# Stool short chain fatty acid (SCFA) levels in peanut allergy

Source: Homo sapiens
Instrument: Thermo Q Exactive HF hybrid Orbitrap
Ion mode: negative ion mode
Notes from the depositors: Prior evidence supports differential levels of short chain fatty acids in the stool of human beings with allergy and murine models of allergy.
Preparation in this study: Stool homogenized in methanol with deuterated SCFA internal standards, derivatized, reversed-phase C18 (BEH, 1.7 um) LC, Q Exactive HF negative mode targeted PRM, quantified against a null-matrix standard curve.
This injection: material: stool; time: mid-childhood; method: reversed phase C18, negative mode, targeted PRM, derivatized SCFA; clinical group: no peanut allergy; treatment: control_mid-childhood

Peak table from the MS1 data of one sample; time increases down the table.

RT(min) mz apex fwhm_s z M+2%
6.11 469.9134 4.1e3 20 - -
6.11 362.1839 5.1e3 2 - -
6.11 242.8749 3.8e3 3 - -
6.12 334.0661 1.1e4 4 - -
6.12 301.9413 6.1e3 2 - -
6.12 283.9544 4.3e3 7 - -
6.12 159.8860 4.1e3 4 - -
6.12 307.1051 4.1e3 2 - -
6.12 225.0617 3.7e3 6 - -
6.12 180.9229 7.8e3 3 - -
6.12 303.9322 3.6e3 9 - -
6.12 274.9605 3.6e3 7 - -
6.13 390.8923 3.8e3 6 - -
6.13 258.0385 3.6e3 8 - -
6.13 393.8499 5.1e3 29 - -
6.13 316.8876 4.6e3 28 - -
6.13 217.1079 3.8e3 16 - -
6.13 201.1128 3.5e3 8 - -
6.13 176.8835 4.2e3 14 - -
6.13 342.9478 4.1e3 2 - -
6.13 433.8371 4.0e3 15 - -
6.13 197.0813 3.9e3 6 - -
6.14 213.9823 5.4e3 34 - -
6.14 154.9320 5.4e3 48 - -
6.14 186.1130 3.9e3 11 - -
6.14 387.1150 3.6e3 5 - -
6.14 171.1020 4.5e3 22 - -
6.14 252.0989 4.1e3 2 - -
6.14 155.9306 4.0e3 12 - -
6.14 187.0606 3.7e3 6 - -
6.14 171.8312 3.6e3 2 - -
6.14 160.9820 3.6e3 5 - -
6.15 353.1470 1.7e4 3 - -
6.16 295.8819 5.0e3 37 - -
6.16 211.0973 6.8e3 53 - -
6.16 239.1288 3.9e3 10 - -
6.16 377.8444 3.8e3 3 - -
6.16 226.9005 3.7e3 12 - -
6.16 268.0077 8.3e3 4 - -
6.16 168.9231 5.7e3 16 - -
6.16 164.0346 4.2e3 6 - -
6.16 296.0890 4.1e3 4 - -
6.16 194.9460 3.9e3 12 - -
6.17 180.9229 6.0e3 4 - -
6.17 245.1031 4.5e3 36 - -
6.17 207.9757 3.7e3 1 - -
6.17 235.8612 9.7e3 8 - -
6.17 319.9838 3.5e3 3 - -
6.18 248.8906 4.3e3 7 - -
6.18 180.8122 4.1e3 3 - -
6.18 186.1130 4.0e3 3 - -
6.18 325.9067 3.8e3 3 - -
6.18 213.8873 3.5e3 4 - -
6.18 160.9146 4.8e3 45 - -
6.18 402.8991 4.5e3 7 - -
6.18 321.9118 3.8e3 5 - -
6.19 255.8818 5.1e3 12 - -
6.19 329.9375 3.6e3 4 - -
6.19 420.0165 5.3e3 2 - -
6.19 294.9855 4.7e3 45 - -
6.20 389.1019 5.4e3 2 - -
6.20 159.9810 7.8e3 48 - -
6.20 212.0197 4.7e3 15 - -
6.20 154.9457 3.6e3 5 - -
6.21 435.1072 9.0e3 3 - -
6.21 457.0894 4.6e3 2 - -
6.21 344.1103 4.2e3 1 - -
6.21 157.8716 8.8e3 10 - -
6.21 181.9169 5.1e3 36 - -
6.21 155.9306 4.9e3 31 - -
6.21 355.0954 4.3e3 1 - -
6.21 159.8686 4.1e3 8 - -
6.21 241.1022 6.8e3 3 - -
6.21 200.1288 3.6e3 6 - -
6.21 204.9365 3.5e3 7 - -
6.22 249.0301 4.8e3 13 - -
6.22 264.9094 3.5e3 5 - -
6.22 222.9060 6.8e3 13 - -
6.22 238.0832 5.2e3 2 - -
6.22 218.9701 4.9e3 53 - -
6.22 342.9478 4.5e3 13 - -
6.22 186.8875 4.4e3 40 - -
6.22 298.9425 3.9e3 7 - -
6.22 153.0548 3.8e3 4 - -
6.23 425.0755 6.6e3 2 - -
6.23 187.0138 4.9e3 14 - -
6.23 235.9904 1.0e4 9 - -
6.23 207.9842 5.2e3 30 - -
6.23 190.9041 4.4e3 24 - -
6.24 174.9966 8.0e3 9 - -
6.24 222.8990 6.0e3 62 - -
6.24 355.8937 5.0e3 29 - -
6.24 325.9066 4.3e3 9 - -
6.24 218.9341 3.9e3 11 - -
6.24 208.9606 3.8e3 25 - -
6.24 268.9073 3.8e3 17 - -
6.24 318.9523 3.6e3 3 - -
6.25 207.9757 3.6e3 2 - -
6.25 348.9544 3.5e3 6 - -
6.25 261.1346 5.8e3 32 - -
